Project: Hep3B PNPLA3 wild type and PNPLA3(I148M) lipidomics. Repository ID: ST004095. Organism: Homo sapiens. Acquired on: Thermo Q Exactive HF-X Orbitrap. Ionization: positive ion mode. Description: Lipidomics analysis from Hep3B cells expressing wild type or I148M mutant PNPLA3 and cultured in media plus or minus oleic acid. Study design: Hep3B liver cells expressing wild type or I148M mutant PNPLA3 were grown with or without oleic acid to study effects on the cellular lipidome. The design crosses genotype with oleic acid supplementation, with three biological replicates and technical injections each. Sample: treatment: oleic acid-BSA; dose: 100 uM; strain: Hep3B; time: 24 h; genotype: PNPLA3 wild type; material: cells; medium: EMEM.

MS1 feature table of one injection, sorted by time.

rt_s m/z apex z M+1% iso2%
49 240.180 6.8e5 - - -
49 226.084 5.9e5 - - -
52 226.951 2.9e6 - - -
52 305.157 9.3e5 1 9 -
52 294.939 5.7e5 - - -
52 258.110 5.6e5 - - -
52 203.008 5.4e5 - - -
53 261.131 5.5e6 1 10 2
53 414.336 2.3e6 1 29 4
53 239.149 2.2e6 1 12 -
53 256.175 1.4e6 1 10 -
53 245.099 1.0e6 - - -
53 244.034 5.5e5 - - -
54 275.146 9.6e5 1 11 -
54 212.149 8.6e5 - - -
54 231.120 8.3e5 - - -
55 213.109 6.4e5 - - -
55 215.125 3.6e6 1 8 -
55 271.151 9.3e5 1 12 -
55 241.104 5.5e5 - - -
57 273.167 7.3e6 1 13 -
57 257.136 2.1e6 1 10 -
57 233.078 1.7e6 1 11 -
57 267.156 1.2e6 1 11 -
57 284.118 8.1e5 1 23 -
57 431.094 7.7e5 1 24 -
58 398.341 7.3e6 1 30 3
58 299.110 2.2e6 1 17 -
58 251.185 1.9e6 1 14 -
58 331.208 1.9e6 1 12 -
58 225.138 1.5e6 1 18 -
58 229.141 1.5e6 1 11 -
58 315.177 6.6e5 - - -
58 309.227 6.3e5 - - -
58 277.128 5.5e5 - - -
59 207.159 7.6e5 - - -
59 322.186 6.7e5 - - -
60 261.109 4.5e6 1 16 -
61 273.091 9.7e5 1 25 -
61 306.290 6.6e5 1 19 -
61 232.191 5.4e5 - - -
62 259.123 1.0e6 1 24 -
63 228.196 1.2e6 1 17 -
64 570.930 1.5e6 1 28 76
65 357.956 6.4e6 1 12 56
66 318.191 2.0e6 1 17 -
66 343.209 1.0e6 1 20 13
66 323.146 5.8e5 1 28 -
66 346.222 5.7e5 1 34 -
67 453.167 7.1e6 1 27 -
67 488.264 4.9e6 1 31 7
67 299.183 2.8e6 1 15 -
67 338.253 2.7e6 1 19 -
67 488.300 2.2e6 1 34 6
67 294.227 1.5e6 - - -
67 321.227 9.8e5 - - -
67 366.285 8.7e5 1 18 -
68 474.284 3.1e6 1 29 8
68 281.138 3.0e6 1 17 -
68 514.316 1.6e6 1 32 9
68 544.363 1.3e6 1 34 -
68 446.253 1.3e6 1 29 -
68 381.188 6.5e5 - - -
69 376.232 3.1e6 1 23 -
69 322.258 1.2e6 1 22 -
69 277.201 7.1e5 - - -
70 473.264 7.9e5 - - -
71 225.196 3.9e6 1 15 -
71 332.149 2.6e6 1 18 -
71 315.122 1.0e6 - - -
72 337.104 7.6e6 1 20 3
72 274.274 3.8e6 1 20 -
72 360.180 2.9e6 1 21 3
72 229.674 9.8e5 - - -
72 331.249 8.2e5 - - -
72 353.078 7.2e5 1 21 -
73 313.321 6.7e6 - - -
73 343.295 1.9e6 1 21 -
74 288.289 2.8e6 1 19 -
74 240.232 9.5e5 1 20 -
76 301.285 1.5e6 1 17 -
76 314.324 1.4e6 1 11 -
77 244.206 5.8e6 1 19 -
77 272.258 8.0e5 1 18 -
83 306.264 4.6e6 1 17 2
83 230.248 2.9e6 1 15 -
84 304.300 8.1e6 1 20 2
85 361.184 5.9e5 - - -
86 388.211 4.1e6 1 24 4
86 343.154 1.7e6 1 23 -
86 233.110 6.4e5 1 14 -
89 365.136 7.1e6 1 21 3
89 360.180 2.5e6 - - -
89 288.253 2.5e6 1 17 2
89 381.109 7.4e5 1 22 -
89 387.191 6.5e5 1 25 -
93 298.274 1.2e6 1 19 -
93 280.263 1.1e6 1 24 -
94 267.172 2.6e6 1 14 2
94 291.231 6.2e5 - - -
